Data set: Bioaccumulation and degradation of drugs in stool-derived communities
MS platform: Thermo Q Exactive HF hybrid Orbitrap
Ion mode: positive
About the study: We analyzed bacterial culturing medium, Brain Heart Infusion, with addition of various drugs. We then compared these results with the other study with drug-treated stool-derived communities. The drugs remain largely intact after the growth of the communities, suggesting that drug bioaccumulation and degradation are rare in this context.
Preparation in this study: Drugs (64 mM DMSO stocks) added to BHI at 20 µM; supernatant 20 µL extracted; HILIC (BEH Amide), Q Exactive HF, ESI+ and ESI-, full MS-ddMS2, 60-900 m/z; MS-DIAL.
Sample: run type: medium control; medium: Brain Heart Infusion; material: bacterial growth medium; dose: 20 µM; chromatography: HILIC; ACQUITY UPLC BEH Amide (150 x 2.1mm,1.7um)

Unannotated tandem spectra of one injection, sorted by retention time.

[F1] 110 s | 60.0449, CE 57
peaks:
  60.0450: 100
  60.0643: 26
  60.0814: 22

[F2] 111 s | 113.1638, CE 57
peaks:
  70.0657: 100
  92.9189: 69
  96.0457: 80
  96.0817: 69

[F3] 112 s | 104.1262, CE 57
peaks:
  58.0658: 19
  59.0736: 4
  60.0814: 100

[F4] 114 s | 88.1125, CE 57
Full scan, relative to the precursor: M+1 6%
peaks:
  53.0392: 72
  70.0657: 38
  71.0497: 91
  82.9849: 3
  88.1125: 100

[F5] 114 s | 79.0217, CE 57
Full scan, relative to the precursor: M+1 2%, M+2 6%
peaks:
  61.0113: 25
  62.0190: 8
  62.9905: 4
  63.9983: 100
  79.0217: 97

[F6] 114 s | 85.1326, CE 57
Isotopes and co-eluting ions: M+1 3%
peaks:
  65.0764: 38
  68.0500: 100
  76.9523: 34

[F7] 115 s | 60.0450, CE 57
peaks:
  60.0450: 100
  60.0581: 17
  60.0643: 53

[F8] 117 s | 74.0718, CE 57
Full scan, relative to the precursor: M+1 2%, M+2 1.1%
peaks:
  57.0453: 100
  74.0718: 35

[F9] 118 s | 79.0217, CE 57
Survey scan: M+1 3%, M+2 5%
peaks:
  61.0112: 24
  62.0190: 7
  62.9905: 3
  63.9983: 100
  79.0217: 94

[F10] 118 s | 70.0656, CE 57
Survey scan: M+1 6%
peaks:
  68.0500: 2
  70.0656: 100

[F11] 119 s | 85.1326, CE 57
peaks:
  57.0533: 100

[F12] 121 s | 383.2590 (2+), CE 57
peaks:
  55.0548: 11
  58.0657: 6
  67.0548: 7
  83.0496: 100
  115.0755: 6
  304.2118: 83
  304.7135: 12
  434.3112: 10
  546.3636: 24
  607.4155: 8

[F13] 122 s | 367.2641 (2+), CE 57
peaks:
  55.0548: 9
  72.0812: 21
  83.0495: 100
  98.0967: 8
  115.0757: 6
  116.0707: 7
  116.1071: 9
  158.1177: 10
  575.4263: 40
  576.4281: 8

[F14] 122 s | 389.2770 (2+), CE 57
peaks:
  55.0549: 9
  58.0657: 13
  83.0496: 100
  100.1126: 7
  126.1280: 7
  144.1021: 5
  144.1384: 15
  186.1489: 11
  389.2771: 63
  619.4530: 33

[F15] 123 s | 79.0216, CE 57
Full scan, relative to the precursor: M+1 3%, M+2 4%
peaks:
  61.0112: 23
  62.0190: 7
  62.9905: 3
  63.9983: 100
  79.0217: 94

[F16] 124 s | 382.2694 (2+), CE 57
peaks:
  55.0549: 9
  72.0813: 20
  83.0496: 100
  98.0968: 8
  115.0755: 7
  116.1074: 11
  158.1178: 10
  382.2687: 9
  605.4374: 35
  606.4397: 8

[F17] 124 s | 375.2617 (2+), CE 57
peaks:
  55.0548: 9
  72.0813: 21
  83.0496: 100
  98.0968: 10
  116.0709: 8
  116.1072: 11
  158.1177: 11
  375.2617: 9
  591.4218: 32
  592.4227: 6

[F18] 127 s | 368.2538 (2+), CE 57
peaks:
  55.0548: 9
  58.0657: 8
  72.0812: 11
  83.0496: 100
  101.0600: 8
  144.1020: 9
  158.1176: 6
  434.3123: 7
  577.4061: 34
  591.4213: 11

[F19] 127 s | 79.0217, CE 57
peaks:
  61.0112: 24
  62.0190: 7
  62.9905: 4
  63.9983: 100
  79.0217: 96

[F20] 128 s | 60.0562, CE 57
peaks:
  60.0451: 15
  60.0562: 100
  60.0640: 15

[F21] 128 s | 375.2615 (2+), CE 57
peaks:
  55.0549: 8
  72.0813: 17
  83.0496: 100
  98.0971: 8
  115.0755: 8
  116.0710: 7
  116.1074: 13
  158.1177: 9
  591.4217: 35
  592.4218: 9

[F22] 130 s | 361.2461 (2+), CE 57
peaks:
  55.0549: 12
  58.0658: 9
  61.0112: 8
  70.0657: 65
  71.0691: 16
  83.0496: 100
  229.1557: 8
  230.1585: 13
  563.3916: 45
  564.3878: 7

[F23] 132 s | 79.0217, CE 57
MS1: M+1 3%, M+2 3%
peaks:
  61.0112: 23
  62.0190: 7
  62.9905: 4
  63.9983: 100
  79.0217: 95

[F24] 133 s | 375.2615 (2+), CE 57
peaks:
  55.0548: 9
  72.0813: 17
  83.0496: 100
  98.0968: 10
  115.0756: 7
  116.0708: 7
  116.1073: 9
  158.1175: 9
  591.4208: 38
  592.4256: 7

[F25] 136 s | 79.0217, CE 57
peaks:
  61.0112: 22
  62.0191: 7
  62.9905: 4
  63.9983: 100
  79.0217: 95

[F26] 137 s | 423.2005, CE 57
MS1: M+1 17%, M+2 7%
peaks:
  324.1317: 2
  423.2004: 100

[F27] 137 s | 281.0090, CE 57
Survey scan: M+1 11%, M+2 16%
peaks:
  112.8953: 1
  235.1152: 1
  249.0291: 1
  281.0091: 100

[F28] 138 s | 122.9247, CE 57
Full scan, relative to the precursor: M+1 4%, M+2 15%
peaks:
  64.8966: 56
  80.0500: 100
  114.0689: 53

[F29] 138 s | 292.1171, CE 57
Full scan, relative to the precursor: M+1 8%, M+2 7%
peaks:
  62.9932: 2
  98.9623: 2
  127.0506: 2
  208.0142: 40
  292.1172: 100

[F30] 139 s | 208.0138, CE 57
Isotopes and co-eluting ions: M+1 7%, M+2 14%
peaks:
  119.9116: 3
  121.0850: 4
  208.0139: 100

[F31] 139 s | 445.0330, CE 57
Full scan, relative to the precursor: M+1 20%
peaks:
  86.0968: 3
  241.9983: 100

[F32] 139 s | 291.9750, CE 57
peaks:
  122.9256: 3
  207.9905: 3
  208.0137: 100

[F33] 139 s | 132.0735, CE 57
peaks:
  86.0969: 100

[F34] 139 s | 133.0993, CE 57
peaks:
  86.0969: 23
  87.1002: 100

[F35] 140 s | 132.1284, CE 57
peaks:
  86.0968: 100

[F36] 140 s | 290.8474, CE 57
peaks:
  122.9247: 100
  206.8858: 13

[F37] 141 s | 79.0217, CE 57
peaks:
  61.0112: 23
  62.0190: 7
  62.9905: 4
  63.9983: 100
  79.0217: 91

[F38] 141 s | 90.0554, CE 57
peaks:
  53.0253: 41
  72.0812: 66
  90.0555: 100

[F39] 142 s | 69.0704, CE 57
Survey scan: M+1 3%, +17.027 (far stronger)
peaks:
  53.0029: 47
  53.0393: 20
  54.1432: 21
  67.0547: 39
  69.0704: 100

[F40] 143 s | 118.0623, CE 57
peaks:
  58.0657: 100
  59.0736: 48

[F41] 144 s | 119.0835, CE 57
peaks:
  58.0657: 74
  59.0691: 100
  59.0734: 35
  60.0769: 58

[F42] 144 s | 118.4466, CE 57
peaks:
  58.0658: 100
  59.0736: 49

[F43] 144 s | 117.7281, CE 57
peaks:
  58.0657: 100
  59.0736: 48

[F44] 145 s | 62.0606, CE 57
peaks:
  62.0606: 100

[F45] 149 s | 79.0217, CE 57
peaks:
  61.0112: 23
  62.0191: 7
  62.9905: 4
  63.9983: 100
  79.0217: 93

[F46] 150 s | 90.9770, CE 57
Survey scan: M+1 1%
peaks:
  61.7157: 80
  72.2414: 100
  73.8679: 92
  75.8111: 95

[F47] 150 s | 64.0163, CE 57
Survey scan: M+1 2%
peaks:
  63.8807: 100

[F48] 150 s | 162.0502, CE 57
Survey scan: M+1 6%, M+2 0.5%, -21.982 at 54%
peaks:
  162.0179: 1
  162.0502: 100

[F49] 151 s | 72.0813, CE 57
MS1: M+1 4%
peaks:
  53.0392: 6
  55.0548: 100
  56.0501: 11
  57.0579: 47
  72.0813: 68

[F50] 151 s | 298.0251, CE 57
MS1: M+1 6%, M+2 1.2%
peaks:
  162.0502: 100

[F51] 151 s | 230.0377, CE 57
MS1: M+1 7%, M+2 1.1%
peaks:
  162.0502: 100

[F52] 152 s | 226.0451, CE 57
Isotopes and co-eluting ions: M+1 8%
peaks:
  70.0653: 1
  86.0071: 1
  90.9769: 2
  95.0386: 1
  104.9926: 1
  117.9875: 1
  125.0708: 1
  209.1273: 1
  226.0451: 100

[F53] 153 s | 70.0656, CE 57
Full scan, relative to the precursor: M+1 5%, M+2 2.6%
peaks:
  68.0500: 2
  70.0656: 100

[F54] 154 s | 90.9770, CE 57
peaks:
  59.2608: 100

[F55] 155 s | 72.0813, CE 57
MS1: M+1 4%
peaks:
  53.0392: 5
  55.0548: 100
  56.0500: 11
  57.0579: 42
  72.0813: 62

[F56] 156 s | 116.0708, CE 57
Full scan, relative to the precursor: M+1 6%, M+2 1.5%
peaks:
  70.0657: 100
  116.0709: 15

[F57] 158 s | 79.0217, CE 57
peaks:
  61.0112: 23
  62.0191: 8
  62.9905: 4
  63.9983: 100
  79.0217: 92

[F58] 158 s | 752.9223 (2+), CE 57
peaks:
  115.0868: 12
  215.1391: 48
  226.1187: 21
  340.1612: 12
  453.2466: 15
  635.3508: 19
  636.3370: 11
  653.3616: 35
  852.4829: 100
  853.4865: 11

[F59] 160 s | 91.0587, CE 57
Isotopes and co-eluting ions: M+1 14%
peaks:
  52.0880: 18
  55.4924: 23
  55.6527: 20
  65.0444: 17
  91.0594: 100

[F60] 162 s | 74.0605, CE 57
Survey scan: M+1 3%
peaks:
  56.0501: 100
  57.0341: 40
  74.0606: 75
